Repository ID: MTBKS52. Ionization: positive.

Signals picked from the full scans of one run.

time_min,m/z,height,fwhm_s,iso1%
0.06,236.952,8.1e0,6,-
0.11,130.966,4.7e1,6,-
0.11,135.942,1.3e1,4,-
0.11,142.964,1.2e1,4,-
0.14,145.933,2.8e1,6,-
0.20,130.967,5.1e1,6,-
0.20,117.935,2.1e1,9,-
0.20,139.966,1.3e1,7,-
0.21,114.966,1.2e1,8,-
0.21,135.949,1.0e1,6,-
0.25,186.961,2.8e1,5,-
0.26,146.933,1.0e1,5,-
0.28,112.959,1.0e1,5,-
0.29,117.936,2.5e1,18,-
0.30,145.930,2.9e1,3,-
0.30,128.954,3.5e1,5,-
0.31,186.955,3.1e1,3,-
0.33,130.964,5.0e1,13,-
0.34,118.939,1.0e1,5,-
0.35,135.944,1.4e1,8,-
0.35,111.028,7.4e0,3,-
0.39,157.995,8.1e0,4,-
0.40,140.957,9.4e0,6,-
0.40,107.949,7.1e0,4,-
0.40,156.967,7.1e0,8,-
0.41,114.967,9.1e0,4,-
0.41,195.906,7.1e0,9,-
0.47,128.951,4.3e1,17,-
0.47,258.886,1.5e1,8,-
0.47,262.856,1.1e1,4,-
0.48,143.957,2.3e1,17,-
0.48,107.952,1.0e1,5,-
0.49,145.930,3.1e1,11,-
0.49,112.956,1.1e1,4,-
0.51,241.886,9.0e0,5,-
0.52,142.964,1.3e1,9,-
0.52,140.955,7.7e0,4,-
0.55,186.958,2.6e1,4,-
0.55,135.942,1.2e1,7,-
0.55,163.936,8.3e0,3,-
0.57,130.966,4.1e1,9,10
0.57,118.943,1.0e1,5,-
0.61,135.946,1.9e1,4,-
0.63,112.954,1.1e1,3,-
0.68,146.164,5.2e1,4,-
0.69,132.997,3.1e1,3,-
0.69,130.015,1.8e1,4,-
0.70,555.848,3.8e1,4,-
0.70,557.847,3.7e1,3,-
0.70,272.942,3.3e1,3,-
0.70,115.992,2.7e1,4,-
0.70,110.679,2.7e1,3,-
0.70,185.962,2.3e1,4,-
0.70,227.983,2.3e1,3,-
0.71,296.942,6.2e1,4,-
0.71,610.881,5.1e1,3,-
0.71,442.867,3.3e1,4,-
0.71,586.845,3.0e1,3,-
0.71,297.939,2.8e1,3,-
0.71,117.944,2.3e1,5,-
0.71,757.829,1.8e1,3,-
0.71,900.784,1.4e1,4,-
0.72,214.914,6.6e1,4,-
0.72,612.885,4.9e1,3,-
0.72,100.024,3.9e1,4,-
0.72,152.038,2.4e1,3,-
0.72,484.836,2.3e1,4,-
0.72,123.039,2.1e1,3,-
0.72,842.812,1.5e1,4,-
0.72,473.824,1.2e1,4,-
0.73,116.985,2.9e1,3,-
0.73,529.865,2.5e1,3,-
0.74,105.003,2.9e1,4,-
0.75,472.816,6.2e1,2,-
0.79,996.514,4.6e1,3,-
0.79,210.881,5.7e1,2,-
0.83,296.065,5.5e1,3,-
0.84,298.992,4.4e1,4,-
0.86,134.047,4.5e1,3,-
0.88,252.968,3.5e1,3,-
0.88,203.052,3.4e1,3,-
0.89,166.911,2.0e1,4,-
0.89,202.953,1.0e1,5,-
0.90,513.120,2.5e1,3,-
0.92,427.086,4.9e1,3,-
0.92,161.089,3.3e1,4,-
0.94,1750.509,6.1e1,2,-
0.94,441.093,5.2e1,3,-
0.94,837.117,4.8e1,5,-
0.94,491.169,4.4e1,3,-
0.94,134.044,3.9e1,7,-
0.95,475.172,5.5e1,2,-
0.95,204.086,3.9e1,3,-
0.95,696.715,3.5e1,2,-
0.95,541.634,3.5e1,3,-
0.95,136.061,3.4e1,3,-
0.96,275.992,4.8e1,5,-
0.96,428.048,2.6e1,4,-
0.96,799.117,2.5e1,3,-
0.97,337.078,3.7e1,5,-
